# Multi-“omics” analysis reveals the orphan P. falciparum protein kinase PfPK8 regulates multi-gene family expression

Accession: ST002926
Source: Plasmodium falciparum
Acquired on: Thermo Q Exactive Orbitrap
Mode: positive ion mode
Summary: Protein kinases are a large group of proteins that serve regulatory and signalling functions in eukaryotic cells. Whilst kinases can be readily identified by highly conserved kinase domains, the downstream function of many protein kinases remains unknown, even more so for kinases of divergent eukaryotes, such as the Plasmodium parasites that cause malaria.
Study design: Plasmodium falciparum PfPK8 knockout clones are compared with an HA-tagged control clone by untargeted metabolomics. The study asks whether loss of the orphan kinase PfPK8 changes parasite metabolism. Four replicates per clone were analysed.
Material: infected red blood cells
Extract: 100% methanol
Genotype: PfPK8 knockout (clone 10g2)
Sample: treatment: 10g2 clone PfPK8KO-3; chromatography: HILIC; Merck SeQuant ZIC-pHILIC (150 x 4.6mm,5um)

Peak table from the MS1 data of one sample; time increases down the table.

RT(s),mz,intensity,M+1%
771,189.123,3.1e5,-
772,274.092,7.2e5,-
772,178.071,6.3e5,-
772,292.103,3.2e5,-
772,116.063,3.0e5,-
772,265.180,1.8e5,-
772,277.731,1.5e5,-
772,167.034,1.4e5,-
772,200.113,1.4e5,-
772,183.078,1.3e5,-
772,598.418,1.3e5,-
773,231.098,1.0e6,11
773,247.092,7.4e5,5
773,123.044,7.2e5,-
773,349.117,7.1e5,18
773,360.140,5.0e5,21
773,147.044,4.3e5,-
773,364.158,3.8e5,-
773,395.177,3.5e5,-
773,265.085,3.2e5,-
773,740.520,2.6e5,-
773,669.179,1.8e5,-
773,134.045,1.6e5,-
773,766.535,1.6e5,-
773,129.055,1.4e5,-
773,114.091,1.4e5,-
774,204.063,8.8e5,-
774,220.037,3.2e5,-
774,204.098,2.0e5,-
774,342.129,1.8e5,-
775,119.049,3.5e5,-
775,182.055,1.5e5,-
775,226.045,1.5e5,-
776,363.155,1.3e6,-
776,375.222,4.2e5,21
776,433.167,3.5e5,28
776,887.560,1.7e5,-
776,1046.652,1.4e5,78
777,374.239,1.1e6,18
777,559.224,3.5e5,29
777,400.133,2.6e5,-
777,247.129,2.5e5,-
777,473.175,2.4e5,-
777,314.085,1.4e5,-
777,416.106,1.3e5,-
778,393.169,1.4e5,-
779,420.180,1.6e5,-
779,390.213,1.3e5,-
780,340.303,4.2e5,46
780,299.711,3.2e5,-
780,340.204,2.7e5,-
780,474.102,2.5e5,-
780,476.271,2.0e5,-
780,358.161,2.0e5,-
780,124.039,1.7e5,-
780,453.411,1.7e5,-
781,256.081,1.2e6,13
781,177.086,7.8e5,-
781,414.162,5.0e5,19
781,229.155,2.6e5,-
781,136.043,2.5e5,-
781,100.112,2.0e5,-
781,193.082,1.5e5,-
781,143.070,1.5e5,-
781,188.128,1.4e5,-
781,212.068,1.4e5,-
782,159.076,2.3e5,-
782,322.187,1.5e5,-
782,161.081,1.3e5,-
783,440.262,3.4e5,-
783,357.213,2.6e5,-
783,199.069,2.4e5,-
783,205.068,2.1e5,-
783,358.047,1.3e5,-
783,340.716,1.3e5,-
783,272.197,1.2e5,-
784,434.207,2.7e5,-
785,342.073,1.8e5,-
785,271.123,1.5e5,-
785,312.059,1.5e5,-
787,320.091,1.1e6,-
787,313.114,3.3e5,-
787,441.200,2.7e5,-
787,230.083,2.6e5,-
788,230.137,6.5e5,-
788,296.085,3.0e5,-
788,294.206,1.3e5,-
788,251.164,3.5e5,-
788,130.966,2.3e5,-
788,252.095,2.3e5,-
788,147.065,1.9e5,-
788,741.522,1.5e5,-
788,163.075,1.4e5,-
789,270.120,1.3e6,-
789,220.634,5.3e5,24
789,300.203,3.6e5,31
789,245.186,3.1e5,-
789,666.131,2.5e5,-
789,100.112,2.4e5,-
789,196.105,1.9e5,-
789,321.094,1.8e5,-
790,200.176,1.1e6,11
790,257.066,6.4e5,24
790,332.562,5.0e5,36
790,324.565,4.4e5,-
790,366.132,2.8e5,-
790,704.578,1.9e5,-
790,132.965,1.5e5,-
790,256.645,1.5e5,-
790,362.076,1.3e5,-
790,225.160,1.3e5,-
791,378.212,2.3e5,-
791,257.149,1.3e5,-
792,162.112,9.2e5,9
792,489.266,9.0e5,-
792,348.774,3.9e5,-
792,648.121,3.8e5,42
792,472.251,3.4e5,24
792,129.102,2.9e5,-
792,526.373,2.5e5,67
792,672.343,2.2e5,63
792,302.565,2.0e5,-
792,290.135,2.0e5,-
792,351.251,1.6e5,-
792,307.213,1.6e5,-
792,340.328,1.6e5,-
792,85.064,1.4e5,-
793,513.125,6.3e5,17
793,389.180,1.3e5,-
794,512.283,1.8e5,-
794,503.282,1.3e5,-
796,518.246,4.7e5,26
796,550.237,1.5e5,-
796,540.228,1.4e5,-
797,664.116,7.8e5,26
798,146.117,8.0e5,9
798,160.133,6.9e5,-
798,263.087,3.7e5,-
798,234.077,2.4e5,-
798,474.123,1.7e5,-
801,654.270,3.0e5,36
801,255.095,2.0e5,-
801,311.124,1.4e5,-
801,123.040,1.2e5,-
803,446.261,7.1e5,28
803,203.053,2.5e5,-
803,342.166,2.5e5,-
803,275.160,2.1e5,-
803,313.248,1.7e5,-
803,860.858,1.7e5,66
803,670.242,1.5e5,-
803,389.254,1.3e5,-
803,768.121,1.3e5,-
804,144.982,8.8e5,-
804,632.288,8.7e5,31
804,146.980,4.3e5,-
804,490.249,2.8e5,31
804,198.149,2.3e5,-
804,327.142,2.2e5,32
804,362.166,2.0e5,-
804,331.076,1.9e5,-
804,621.251,1.3e5,-
805,198.097,5.1e5,-
805,340.215,4.9e5,38
805,180.087,4.8e5,-
805,212.074,2.3e5,-
805,453.276,1.9e5,-
805,340.326,1.3e5,-
806,223.634,6.6e5,-
806,172.170,2.9e5,-
806,479.271,2.8e5,-
806,112.050,1.9e5,-
806,133.086,1.8e5,-
806,145.049,1.6e5,-
806,362.076,1.5e5,-
807,220.093,2.4e5,-
807,314.280,1.7e5,-
807,285.048,1.3e5,-
808,213.160,1.4e5,-
809,261.119,2.9e5,-
809,190.107,1.7e5,-
809,392.034,1.4e5,-
810,348.035,7.4e5,-
810,250.048,5.8e5,-
810,655.153,5.3e5,-
810,302.565,1.5e5,-
811,239.106,9.6e5,-
811,571.309,2.4e5,-
811,220.081,2.4e5,-
811,348.139,2.4e5,-
811,481.245,2.0e5,-
811,586.168,2.0e5,-
812,426.048,8.4e5,18
812,97.029,4.7e5,-
812,87.016,2.9e5,-
812,136.056,2.7e5,-
812,733.193,1.6e5,-
812,339.753,1.3e5,-
812,356.755,1.3e5,-
813,193.068,3.6e5,-
